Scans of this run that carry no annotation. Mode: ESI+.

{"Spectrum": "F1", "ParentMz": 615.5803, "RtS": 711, "ms2": [[615.5820, 100], [197.0803, 2]]}

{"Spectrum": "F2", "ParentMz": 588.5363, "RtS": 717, "ms2": [[588.5339, 100], [310.3111, 6]]}

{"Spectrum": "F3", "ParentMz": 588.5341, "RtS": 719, "ms2": [[588.5334, 100], [310.3130, 1]]}

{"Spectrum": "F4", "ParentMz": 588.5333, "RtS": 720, "ms2": [[588.5338, 100], [310.3094, 2]]}

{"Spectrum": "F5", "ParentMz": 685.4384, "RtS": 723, "ms2": [[685.4381, 100], [615.4982, 76], [616.4999, 32], [617.5052, 5]]}

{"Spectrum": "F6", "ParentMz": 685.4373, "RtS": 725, "ms2": [[685.4365, 100], [615.4981, 67], [616.5025, 32], [617.5040, 8]]}

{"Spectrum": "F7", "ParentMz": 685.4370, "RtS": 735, "ms2": [[685.4394, 100], [615.4990, 3]]}

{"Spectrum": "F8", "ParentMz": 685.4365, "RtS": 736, "ms2": [[685.4365, 100], [295.8922, 3]]}

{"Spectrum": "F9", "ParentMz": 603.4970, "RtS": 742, "ms2": [[603.4989, 100], [601.5219, 45]]}

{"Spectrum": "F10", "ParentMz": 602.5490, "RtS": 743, "ms2": [[602.5499, 100], [601.5281, 3]]}

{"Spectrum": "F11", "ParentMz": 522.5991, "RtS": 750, "ms2": [[283.2634, 100], [522.6022, 96], [270.2793, 75], [284.2646, 9], [271.2821, 6], [255.2247, 4]]}

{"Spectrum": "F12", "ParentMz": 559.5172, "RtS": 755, "ms2": [[559.5186, 100], [558.5188, 18], [559.3754, 5], [559.4295, 5]]}

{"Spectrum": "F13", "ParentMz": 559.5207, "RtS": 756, "ms2": [[559.5184, 100], [558.5221, 26], [559.4161, 4]]}

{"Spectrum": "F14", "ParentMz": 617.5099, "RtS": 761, "ms2": [[617.5129, 100], [615.5773, 32], [540.0089, 20], [475.9953, 10], [477.9938, 8]]}

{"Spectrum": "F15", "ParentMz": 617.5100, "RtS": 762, "ms2": [[617.5119, 100], [540.0057, 18], [477.9843, 10], [615.5775, 9], [558.0220, 6], [393.9637, 5], [455.9866, 5], [115.9629, 4], [181.0818, 4], [262.2569, 4]]}

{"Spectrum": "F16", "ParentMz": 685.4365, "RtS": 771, "ms2": [[685.4359, 100], [617.5121, 11], [683.3656, 5]]}

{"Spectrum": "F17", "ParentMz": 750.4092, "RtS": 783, "ms2": [[709.3793, 100], [711.3777, 57], [710.3853, 54], [712.3840, 18], [184.0735, 17], [713.3818, 3], [616.5630, 2], [185.0751, 2]]}

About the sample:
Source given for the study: food metagenome
MS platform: maXis
Sample: method: C18 reverse phase UHPLC, maXis Impact HD, ESI positive, LC-MS/MS; material: bovine Marchigiana; extract: ethanol-water (19:1)
Study: GFOP - Food - Italy - Italy plate1
Accession: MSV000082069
